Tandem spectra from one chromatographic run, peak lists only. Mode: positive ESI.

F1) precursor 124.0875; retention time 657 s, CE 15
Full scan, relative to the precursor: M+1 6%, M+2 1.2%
ions = {105.9134: 999, 115.8506: 789, 124.0890: 884}

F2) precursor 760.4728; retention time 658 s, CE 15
ions = {112.8961: 125, 187.9143: 177, 212.1908: 74, 226.9531: 106, 270.8448: 77, 284.8770: 83, 306.8422: 93, 352.8163: 138, 378.8923: 167, 381.1946: 145, 387.2434: 122, 428.1515: 80, 428.7852: 122, 432.9890: 141, 460.3705: 90, 482.8670: 77, 510.1405: 77, 585.9633: 87, 639.6757: 154, 689.2170: 77, 741.9587: 100, 760.4723: 999}

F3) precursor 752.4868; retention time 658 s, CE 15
ions = {134.9998: 194, 194.0723: 348, 270.8422: 275, 274.8797: 186, 276.8706: 194, 291.0595: 291, 293.0913: 380, 363.6829: 218, 366.2430: 226, 373.2738: 412, 397.8792: 226, 414.4564: 186, 442.1146: 186, 518.1431: 728, 529.2441: 235, 608.8854: 210, 635.3917: 202, 685.4456: 380, 686.4500: 400, 716.9547: 283, 717.9743: 291, 752.4789: 999}

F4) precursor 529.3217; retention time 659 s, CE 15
ions = {122.9243: 166, 128.1411: 190, 135.0036: 571, 174.0134: 198, 203.9036: 309, 210.9494: 190, 215.0778: 321, 217.2153: 166, 242.8053: 178, 248.8657: 226, 258.9043: 535, 281.9941: 190, 283.2590: 238, 313.2729: 190, 341.8604: 202, 453.8415: 999, 487.2141: 262, 511.2074: 190, 513.3599: 238, 516.2478: 166, 522.7711: 404}

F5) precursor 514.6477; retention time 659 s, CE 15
ions = {103.0416: 379, 106.9510: 999, 142.9415: 362, 158.9618: 559, 158.9663: 422, 174.9372: 930, 184.8872: 379, 229.0786: 517, 243.1604: 465, 383.2762: 327, 427.2620: 258, 429.8068: 861, 495.8810: 482, 499.5012: 964}

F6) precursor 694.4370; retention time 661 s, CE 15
ions = {112.8429: 64, 164.0159: 55, 231.7366: 45, 261.9240: 41, 322.0172: 52, 324.9071: 50, 339.2312: 38, 353.7393: 43, 400.8525: 38, 472.0040: 38, 484.4460: 43, 493.1026: 45, 518.1345: 42, 519.0372: 76, 527.7874: 65, 537.1372: 44, 538.5190: 40, 627.4329: 53, 627.7755: 39, 651.4165: 59, 668.9574: 41, 694.4374: 999}

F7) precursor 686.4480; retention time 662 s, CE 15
ions = {212.9426: 144, 279.0035: 126, 348.8964: 360, 368.8113: 171, 374.8163: 171, 401.1006: 153, 442.2713: 144, 521.9092: 207, 533.6075: 279, 561.2334: 252, 590.8223: 153, 620.4050: 252, 620.9219: 180, 636.8083: 135, 643.4289: 234, 651.9194: 162, 666.8023: 144, 686.4518: 999}

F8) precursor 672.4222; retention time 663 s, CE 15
ions = {139.9148: 135, 158.9654: 50, 217.1152: 50, 247.7322: 60, 264.8449: 44, 316.8552: 91, 319.2060: 76, 364.9413: 88, 388.8040: 57, 402.8241: 63, 402.8395: 50, 452.9321: 54, 492.6806: 79, 517.3850: 47, 550.2440: 120, 552.2718: 47, 619.1694: 85, 629.3865: 94, 642.4260: 239, 669.1494: 63, 672.4254: 999}

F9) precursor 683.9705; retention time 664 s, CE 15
ions = {122.9279: 124, 152.0615: 124, 216.9304: 104, 243.1157: 104, 258.9007: 222, 262.0247: 104, 298.8318: 157, 328.9130: 176, 330.8942: 124, 341.0139: 98, 341.3015: 111, 346.8246: 144, 383.1323: 104, 396.9677: 157, 441.2616: 202, 448.1703: 150, 490.0538: 261, 618.5499: 176, 640.7045: 229, 642.4150: 405, 642.9232: 104, 650.9142: 999}

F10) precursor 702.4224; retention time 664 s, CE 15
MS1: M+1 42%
ions = {106.9496: 529, 128.9588: 267, 135.0038: 433, 158.9676: 999, 178.9754: 369, 214.8459: 273, 240.0043: 289, 270.8701: 257, 270.8795: 241, 372.0018: 225, 436.7982: 225, 453.8339: 273, 598.8939: 706, 599.3923: 273, 600.4031: 241, 635.2229: 225, 680.9749: 561}

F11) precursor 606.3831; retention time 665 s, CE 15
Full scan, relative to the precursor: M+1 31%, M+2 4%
ions = {221.0827: 81, 333.2635: 83, 338.0776: 88, 341.1133: 67, 347.7342: 67, 355.0652: 90, 355.0750: 99, 355.4162: 69, 364.0715: 81, 385.3929: 76, 389.2764: 70, 443.2512: 101, 480.2754: 96, 490.0226: 69, 495.3687: 69, 505.6784: 91, 536.5092: 77, 542.9969: 108, 576.3698: 72, 577.1157: 77, 589.0908: 77, 606.3799: 999}

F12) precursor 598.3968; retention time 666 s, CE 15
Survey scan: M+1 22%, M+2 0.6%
ions = {122.9258: 25, 182.1317: 36, 239.1535: 20, 242.9293: 24, 244.1497: 17, 271.9034: 23, 296.8650: 17, 329.2461: 19, 380.3885: 17, 381.2747: 31, 410.8734: 19, 412.8029: 45, 421.4813: 19, 426.2093: 19, 483.3018: 24, 502.5450: 17, 541.1322: 21, 554.8811: 17, 575.0066: 17, 588.4146: 23, 591.2182: 22, 598.3952: 999}

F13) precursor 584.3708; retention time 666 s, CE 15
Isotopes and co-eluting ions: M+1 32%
ions = {105.0695: 71, 106.9520: 69, 108.9493: 148, 158.9668: 58, 160.1151: 93, 163.9487: 71, 184.2175: 85, 234.8337: 58, 297.0591: 63, 309.1330: 129, 388.8338: 107, 408.2509: 60, 430.8238: 82, 449.7872: 77, 460.4686: 121, 479.8076: 60, 488.9110: 77, 543.8085: 85, 555.8722: 91, 566.2825: 93, 576.6275: 80, 584.3736: 999}

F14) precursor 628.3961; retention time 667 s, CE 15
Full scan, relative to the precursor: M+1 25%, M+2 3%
ions = {122.9260: 709, 139.9151: 420, 166.8634: 160, 183.8815: 150, 204.0046: 210, 206.8823: 180, 242.9299: 260, 249.3041: 300, 270.8449: 170, 274.8701: 180, 310.9946: 170, 357.1610: 220, 379.8715: 150, 384.1239: 150, 448.1233: 370, 525.2346: 220, 581.4550: 230, 585.8741: 350, 598.4197: 250, 610.5880: 370, 628.4051: 999}

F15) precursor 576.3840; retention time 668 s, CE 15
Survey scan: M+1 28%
ions = {122.9267: 130, 158.9617: 70, 178.8599: 52, 191.1038: 85, 191.9170: 85, 257.9535: 78, 279.9700: 70, 296.1898: 59, 339.1896: 70, 351.9431: 144, 357.7314: 93, 358.9827: 81, 425.4543: 56, 429.2862: 59, 429.3370: 100, 436.0519: 63, 453.1024: 163, 527.6168: 81, 532.2352: 63, 532.3463: 96, 542.9124: 115, 576.3845: 999}

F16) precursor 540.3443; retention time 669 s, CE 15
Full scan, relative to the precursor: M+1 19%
ions = {114.0961: 360, 125.8984: 350, 170.8550: 330, 215.1626: 577, 216.9480: 360, 261.0503: 340, 264.0332: 360, 294.3628: 505, 316.7148: 412, 319.8747: 402, 324.2421: 494, 330.8881: 391, 332.1493: 360, 344.7472: 741, 348.7402: 402, 377.4170: 433, 397.9651: 371, 423.2637: 340, 444.1533: 525, 446.6949: 350, 500.2881: 402, 540.3449: 999}

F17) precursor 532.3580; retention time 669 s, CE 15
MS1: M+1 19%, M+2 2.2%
ions = {176.9374: 19, 221.0848: 21, 252.8264: 34, 255.7930: 19, 351.8610: 50, 396.3601: 32, 400.6513: 21, 400.9923: 38, 415.0907: 35, 423.9246: 28, 435.7341: 23, 458.6547: 19, 462.8762: 20, 487.3267: 19, 491.9017: 24, 508.4482: 18, 514.6054: 25, 515.0764: 28, 515.3398: 19, 523.4131: 19, 525.0931: 23, 532.3574: 999}

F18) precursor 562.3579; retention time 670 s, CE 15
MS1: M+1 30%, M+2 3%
ions = {106.9517: 340, 122.9261: 999, 176.0446: 340, 191.1802: 361, 199.1535: 468, 207.0063: 553, 217.1863: 595, 226.9552: 425, 272.1319: 574, 274.9904: 404, 312.3217: 319, 339.3153: 978, 350.8043: 425, 408.8028: 723, 413.9710: 489, 492.0276: 723, 497.5568: 723, 538.8454: 723, 545.7563: 489, 552.2350: 361, 553.0107: 786, 562.3621: 489}

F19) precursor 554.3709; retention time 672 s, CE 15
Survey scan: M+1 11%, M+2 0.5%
ions = {148.9636: 234, 158.9653: 493, 174.9373: 318, 186.0346: 234, 214.8414: 271, 217.2475: 247, 261.9217: 210, 297.2798: 407, 314.7948: 407, 322.1388: 444, 327.0804: 247, 389.0943: 247, 437.6711: 999, 470.7671: 333, 489.1910: 247}

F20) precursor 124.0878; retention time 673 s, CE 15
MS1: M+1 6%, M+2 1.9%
ions = {101.9582: 542, 106.0732: 734, 120.8961: 539, 120.9082: 999, 124.0885: 599}

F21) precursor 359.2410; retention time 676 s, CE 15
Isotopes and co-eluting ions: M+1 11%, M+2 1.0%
ions = {145.0255: 57, 180.9074: 75, 186.9209: 69, 199.1109: 147, 211.1170: 48, 221.7668: 87, 260.2358: 96, 291.1938: 135, 315.1423: 57, 319.2151: 45, 320.3271: 54, 359.2401: 999}

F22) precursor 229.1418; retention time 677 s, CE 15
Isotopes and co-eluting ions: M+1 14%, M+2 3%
ions = {148.0872: 303, 149.0733: 571, 162.1768: 339, 171.0945: 392, 196.0877: 749, 207.7741: 303, 213.1119: 339, 214.0963: 303, 215.0577: 428, 217.8306: 410, 218.2402: 553, 222.8074: 999, 229.1387: 553}

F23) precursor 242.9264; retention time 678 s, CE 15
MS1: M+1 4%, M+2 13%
ions = {128.0545: 283, 131.0770: 452, 146.0945: 300, 173.0604: 377, 184.0879: 603, 186.1001: 396, 202.1422: 283, 215.0851: 395, 226.1076: 999}

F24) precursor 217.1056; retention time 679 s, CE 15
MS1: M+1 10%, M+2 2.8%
ions = {106.0889: 391, 107.0862: 576, 117.0674: 380, 119.0858: 300, 120.0805: 579, 121.0836: 578, 128.0576: 480, 128.0644: 360, 142.0624: 356, 143.0740: 300, 148.0983: 357, 151.0818: 599, 161.1069: 300, 163.0885: 500, 174.0984: 360, 175.1015: 380, 176.1041: 559, 176.1157: 480, 177.1266: 999, 191.1337: 460, 191.9928: 400, 217.1051: 500}

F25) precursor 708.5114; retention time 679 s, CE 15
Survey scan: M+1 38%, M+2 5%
ions = {242.9281: 236, 258.9014: 229, 327.0834: 397, 370.8640: 236, 383.1392: 586, 439.2041: 999, 439.2194: 234, 495.2540: 503, 495.2685: 326, 496.2690: 228, 497.2656: 256, 513.8133: 236, 551.3214: 633, 581.6268: 317, 607.3869: 481, 608.3871: 296, 638.2358: 283, 663.4484: 729, 663.4591: 254, 664.4628: 384, 665.4600: 317, 708.5084: 303}

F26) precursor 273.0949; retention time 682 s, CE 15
ions = {105.0793: 426, 111.9730: 557, 125.0249: 655, 128.8457: 574, 142.9528: 655, 157.8905: 672, 169.1722: 574, 174.1276: 442, 177.9969: 410, 178.9053: 688, 186.8213: 491, 190.1040: 606, 206.8892: 934, 210.8188: 491, 217.1089: 459, 219.1553: 459, 220.2633: 999, 220.8728: 426, 224.2317: 393, 226.0479: 524, 233.0608: 459, 241.2731: 590}

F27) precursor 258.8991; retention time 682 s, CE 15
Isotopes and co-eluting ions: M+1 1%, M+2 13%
ions = {136.0841: 220, 145.0714: 185, 145.0774: 504, 149.1053: 323, 153.0776: 353, 162.1263: 235, 172.1129: 264, 176.0808: 426, 194.1731: 500, 201.1153: 999, 213.0252: 279, 215.2548: 573, 218.7670: 367, 219.1196: 382, 219.1456: 290, 231.1869: 294, 241.1430: 323, 250.2173: 235}

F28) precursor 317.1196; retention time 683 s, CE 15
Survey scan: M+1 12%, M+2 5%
ions = {118.0860: 274, 200.1201: 246, 202.1585: 205, 207.0256: 342, 212.1174: 315, 216.1279: 301, 222.1079: 191, 222.8854: 684, 261.1638: 246, 279.1738: 260, 310.7145: 233, 317.1204: 999}

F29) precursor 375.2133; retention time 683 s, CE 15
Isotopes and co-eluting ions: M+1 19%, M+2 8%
ions = {171.0881: 372, 231.2651: 743, 301.0185: 859, 302.1891: 999, 309.1034: 349, 339.1625: 651, 372.3663: 488, 375.2100: 720}

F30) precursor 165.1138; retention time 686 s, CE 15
ions = {121.0788: 651, 123.0791: 999, 125.0694: 767, 125.0819: 712, 125.0863: 497, 141.9658: 674, 148.1136: 534, 152.0598: 604, 165.1176: 534}

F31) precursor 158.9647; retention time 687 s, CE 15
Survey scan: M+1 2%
ions = {115.0549: 548, 131.0694: 967, 132.0823: 644, 142.0644: 548, 144.0558: 548, 145.0781: 999, 148.0305: 709}

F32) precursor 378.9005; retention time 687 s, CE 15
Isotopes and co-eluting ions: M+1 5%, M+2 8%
ions = {114.0672: 386, 145.0067: 296, 189.1866: 481, 203.0461: 296, 226.9111: 351, 242.0246: 999, 279.8346: 311}

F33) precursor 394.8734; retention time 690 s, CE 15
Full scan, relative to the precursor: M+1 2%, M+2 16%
ions = {134.0950: 717, 135.1017: 999, 185.0956: 666, 192.0247: 845, 239.7750: 435, 247.0341: 640, 357.1445: 897}

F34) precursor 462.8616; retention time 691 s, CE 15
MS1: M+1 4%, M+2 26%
ions = {122.9263: 279, 124.1617: 377, 171.1395: 262, 174.9407: 328, 259.0185: 999, 331.0448: 295, 357.1404: 387, 357.1486: 294, 371.9891: 262, 391.3181: 508, 402.0479: 262}

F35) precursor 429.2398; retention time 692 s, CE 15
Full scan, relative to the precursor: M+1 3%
ions = {185.1056: 758, 198.1124: 517, 255.2342: 689, 260.8130: 517, 311.2870: 655, 311.2989: 999, 315.8773: 722, 316.1215: 792, 387.2521: 551}

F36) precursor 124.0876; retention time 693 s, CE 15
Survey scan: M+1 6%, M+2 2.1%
ions = {101.8913: 124, 103.0539: 133, 104.0912: 150, 116.9387: 159, 121.0836: 203, 124.0896: 999}

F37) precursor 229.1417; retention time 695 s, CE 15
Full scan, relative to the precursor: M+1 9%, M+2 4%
ions = {134.0360: 456, 136.0895: 280, 141.0536: 380, 142.0871: 280, 146.0943: 578, 147.0803: 539, 148.0882: 999, 149.0840: 599, 159.0935: 380, 161.0843: 579, 172.1143: 320, 173.0918: 420, 173.1094: 460, 174.0983: 360, 185.0848: 579, 189.0545: 397, 196.1087: 480, 229.1434: 360}

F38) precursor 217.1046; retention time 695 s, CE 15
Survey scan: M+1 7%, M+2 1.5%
ions = {118.0772: 807, 120.0804: 980, 128.0612: 384, 133.0880: 922, 136.0898: 327, 147.0654: 384, 147.0929: 538, 151.0325: 999, 158.0834: 403, 159.1156: 749, 217.1024: 525}

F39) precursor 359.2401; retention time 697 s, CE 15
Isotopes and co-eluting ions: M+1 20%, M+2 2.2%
ions = {174.1737: 55, 176.1446: 59, 179.8150: 63, 194.8838: 55, 223.7671: 63, 230.9997: 92, 236.0574: 57, 248.9714: 112, 249.9331: 100, 252.1483: 57, 284.9114: 65, 297.7241: 73, 299.7437: 79, 303.1905: 75, 322.9761: 73, 343.3961: 75, 346.9804: 63, 351.2482: 59, 352.4147: 79, 354.7867: 75, 354.8478: 69, 359.2395: 999}

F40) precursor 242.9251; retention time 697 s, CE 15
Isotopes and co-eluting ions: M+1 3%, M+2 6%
ions = {118.9574: 271, 120.0819: 214, 127.0567: 214, 133.0671: 557, 148.0744: 285, 162.0895: 228, 168.0704: 228, 173.1046: 485, 174.1056: 357, 180.1732: 428, 186.1030: 253, 188.0891: 214, 189.8184: 314, 190.0941: 328, 197.1054: 999, 212.1176: 228}

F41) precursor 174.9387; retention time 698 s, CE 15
ions = {109.0104: 612, 121.0714: 428, 133.0763: 428, 136.0221: 550, 143.0587: 306, 148.0903: 367, 151.1029: 999, 158.0967: 387, 159.1003: 673}

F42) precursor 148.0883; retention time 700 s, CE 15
ions = {103.0570: 320, 105.0407: 528, 105.9575: 415, 110.0851: 283, 119.0599: 980, 120.0804: 353, 131.0643: 528, 148.0901: 999}

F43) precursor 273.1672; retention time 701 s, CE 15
ions = {114.9883: 367, 129.0658: 493, 129.0997: 291, 132.0763: 379, 139.1714: 303, 139.8274: 670, 141.1209: 392, 142.8121: 278, 156.0592: 303, 170.8053: 291, 173.7924: 354, 179.7890: 443, 186.0374: 658, 195.0970: 607, 195.1215: 278, 208.8099: 316, 208.9252: 392, 234.1637: 303, 250.7185: 734, 255.0513: 291, 258.1668: 379, 273.1635: 999}

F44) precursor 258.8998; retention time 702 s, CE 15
ions = {123.0776: 694, 149.0948: 916, 156.9781: 666, 158.0979: 777, 185.0967: 690, 186.1061: 888, 202.0322: 468, 228.1198: 749, 231.1521: 639, 231.1624: 416, 235.9869: 999, 241.3035: 611}

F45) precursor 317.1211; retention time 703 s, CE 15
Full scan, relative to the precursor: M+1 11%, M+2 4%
ions = {129.0723: 338, 135.0779: 338, 173.0646: 197, 210.8364: 225, 219.1861: 394, 245.0794: 211, 249.2306: 239, 251.1610: 436, 261.1273: 211, 302.1548: 464, 306.8916: 253, 317.1189: 999}

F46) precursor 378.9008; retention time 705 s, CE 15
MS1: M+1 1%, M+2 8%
ions = {123.0940: 416, 139.0463: 541, 154.0064: 895, 170.0745: 373, 180.0950: 312, 194.9874: 770, 201.1381: 312, 211.1276: 354, 230.7465: 728, 254.8032: 395, 274.3140: 333, 297.9324: 354, 302.9001: 437, 313.9623: 603, 316.9458: 479, 320.7700: 395, 339.2386: 375, 339.8686: 354, 343.9120: 999, 356.7863: 520, 363.3041: 333, 365.1060: 624}

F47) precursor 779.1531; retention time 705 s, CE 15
ions = {122.9247: 492, 231.9331: 242, 274.8743: 296, 374.1227: 242, 385.4606: 251, 397.1151: 215, 430.1864: 206, 478.8904: 492, 487.1733: 484, 495.0229: 197, 499.3116: 188, 509.4599: 224, 564.3646: 260, 578.2078: 197, 578.4772: 188, 580.3360: 188, 616.8587: 260, 681.9529: 242, 718.9292: 537, 753.0779: 367, 761.6768: 260, 779.1522: 999}

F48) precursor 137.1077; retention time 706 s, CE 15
ions = {137.0715: 999}

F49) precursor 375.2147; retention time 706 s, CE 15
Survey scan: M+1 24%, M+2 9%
ions = {115.0568: 578, 170.0693: 441, 209.1308: 999, 224.1184: 500, 293.0443: 411, 303.1867: 441, 309.2566: 823, 331.1736: 500, 333.2824: 558, 358.2481: 529, 375.2104: 676}

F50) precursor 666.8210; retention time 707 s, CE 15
ions = {106.9520: 649, 122.9254: 999, 158.9612: 282, 188.0699: 286, 197.0170: 333, 199.9851: 227, 242.0110: 515, 242.9191: 227, 255.9592: 288, 258.8943: 333, 312.2984: 288, 343.2451: 227, 345.0039: 409, 382.7599: 333, 385.9466: 439, 462.8623: 242, 480.1202: 515, 535.1702: 227, 554.3268: 242, 600.3577: 288, 603.3150: 500, 617.8608: 242}

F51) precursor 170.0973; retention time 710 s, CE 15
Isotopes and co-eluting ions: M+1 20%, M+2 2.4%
ions = {103.0581: 171, 127.0564: 282, 129.0557: 188, 131.0608: 188, 132.0812: 120, 145.0902: 196, 155.0610: 179, 155.0701: 299, 157.0892: 154, 158.0995: 188, 167.0777: 137, 170.0953: 346, 170.1001: 999}

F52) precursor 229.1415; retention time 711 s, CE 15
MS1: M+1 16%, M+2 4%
ions = {119.0506: 395, 126.9101: 258, 130.0658: 413, 132.0809: 310, 144.0795: 276, 148.0842: 327, 149.0738: 517, 156.0568: 637, 160.1141: 276, 162.0860: 293, 163.1241: 327, 166.0659: 409, 170.0693: 379, 174.1240: 827, 188.1060: 258, 189.1135: 379, 197.0960: 291, 201.0877: 999, 214.1402: 344, 229.1450: 861}

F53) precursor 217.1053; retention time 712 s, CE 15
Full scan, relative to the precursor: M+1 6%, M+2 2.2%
ions = {109.0756: 305, 112.1267: 356, 131.0741: 339, 136.0911: 643, 149.0839: 254, 159.0891: 999, 174.1060: 406, 175.0889: 288, 175.0994: 508, 175.1207: 305, 176.1451: 471, 197.9114: 305, 198.0990: 237, 202.9403: 322, 208.1231: 474, 217.1030: 753}

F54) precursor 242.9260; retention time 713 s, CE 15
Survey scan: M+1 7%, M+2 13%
ions = {112.8546: 170, 127.9315: 210, 155.2034: 210, 159.1468: 300, 167.0079: 250, 174.0858: 169, 174.1077: 440, 184.0852: 190, 184.9841: 240, 185.1119: 300, 187.0988: 519, 187.1253: 390, 193.0779: 400, 195.8445: 180, 203.2259: 380, 209.0919: 230, 211.8332: 160, 220.0054: 500, 225.1560: 240, 232.1357: 220, 235.1454: 999, 236.9183: 180}

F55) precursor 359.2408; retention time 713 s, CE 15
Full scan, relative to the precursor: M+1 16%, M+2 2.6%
ions = {117.0725: 71, 133.0324: 61, 153.1140: 95, 158.9657: 134, 183.8994: 294, 196.8659: 68, 205.1938: 137, 207.0054: 80, 232.8103: 160, 237.1122: 57, 242.8657: 69, 243.1703: 65, 249.2818: 61, 255.1597: 126, 262.2809: 72, 276.2894: 61, 300.1161: 76, 309.1055: 149, 314.2022: 72, 325.8292: 76, 359.2380: 967, 359.2451: 999}

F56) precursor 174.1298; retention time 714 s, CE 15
ions = {109.0768: 579, 129.0539: 719, 130.0673: 300, 132.0805: 539, 133.0774: 699, 134.0975: 819, 135.0897: 280, 137.1083: 599, 144.0782: 559, 144.0839: 300, 146.0934: 859, 147.0936: 320, 148.1092: 559, 156.0773: 280, 158.0343: 639, 158.0701: 999, 158.0975: 333, 174.1273: 839}

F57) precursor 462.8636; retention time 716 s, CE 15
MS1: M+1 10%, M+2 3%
ions = {121.0923: 522, 122.9247: 553, 128.0739: 476, 135.1299: 507, 254.9534: 999, 260.8403: 569, 261.9138: 476, 264.8666: 507, 289.0127: 507, 292.1557: 522, 318.0171: 476, 334.8341: 476, 339.7429: 768, 356.1536: 599, 361.3974: 692, 389.9492: 492, 399.8781: 507, 403.4128: 553, 413.5073: 753, 416.1148: 553, 439.0647: 538, 452.2354: 522}

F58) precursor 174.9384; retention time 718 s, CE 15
ions = {104.0527: 452, 106.0665: 358, 111.0885: 283, 116.0495: 434, 117.0604: 528, 118.0523: 264, 119.0749: 565, 121.0789: 396, 135.0883: 283, 136.0223: 452, 137.0799: 358, 141.0536: 434, 143.0725: 264, 144.0822: 999, 145.0898: 392, 147.0974: 489, 158.0963: 283, 159.0761: 547, 160.0669: 264, 160.0876: 452, 162.0083: 377, 162.1294: 582}

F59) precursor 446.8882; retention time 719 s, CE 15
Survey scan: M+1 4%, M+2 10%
ions = {106.9506: 789, 158.9669: 920, 184.9778: 579, 243.1204: 394, 273.8732: 999, 294.9502: 394, 322.9586: 394, 337.1852: 552, 344.9850: 500, 381.1819: 526, 445.3641: 500}

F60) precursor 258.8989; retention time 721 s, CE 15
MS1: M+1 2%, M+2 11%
ions = {107.9564: 375, 108.0106: 541, 136.1004: 611, 136.1092: 472, 144.0830: 333, 145.1029: 375, 165.9726: 361, 173.9905: 329, 174.1115: 472, 178.1141: 401, 184.1840: 402, 189.1446: 472, 197.0313: 317, 202.1123: 291, 222.0446: 278, 227.8735: 278, 233.8115: 458, 249.0371: 278, 252.8745: 429, 253.1629: 305, 254.0958: 430, 257.3116: 999}

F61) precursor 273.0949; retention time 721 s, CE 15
ions = {108.1174: 588, 122.9230: 470, 123.0893: 999, 146.0681: 470, 160.0894: 441, 173.0692: 489, 175.1122: 588, 178.1344: 764, 181.0858: 852, 190.1109: 411, 192.1535: 498, 213.1216: 764, 216.1281: 500, 216.1493: 500, 227.1283: 794, 243.2255: 617, 245.0280: 411, 269.3078: 911}

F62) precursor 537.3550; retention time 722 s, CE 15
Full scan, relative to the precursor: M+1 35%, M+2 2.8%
ions = {112.8958: 500, 149.0656: 568, 181.0597: 454, 192.9991: 522, 264.2673: 545, 281.0537: 477, 282.0496: 628, 286.8392: 545, 314.3869: 885, 353.0550: 772, 362.9173: 454, 393.1366: 454, 398.3180: 772, 415.0358: 530, 423.3936: 999, 423.8891: 590, 450.1571: 477, 457.6805: 454, 498.5798: 545, 508.8682: 795, 522.3940: 431, 537.3580: 931}

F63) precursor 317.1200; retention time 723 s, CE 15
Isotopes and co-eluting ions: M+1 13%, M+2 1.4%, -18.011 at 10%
ions = {117.0574: 320, 131.0586: 410, 132.9806: 285, 133.1040: 463, 165.9755: 249, 176.0300: 712, 187.1318: 249, 201.1326: 677, 213.0417: 374, 217.1092: 356, 314.9857: 267, 317.1185: 999}

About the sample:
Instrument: Waters SYNAPT G2-S
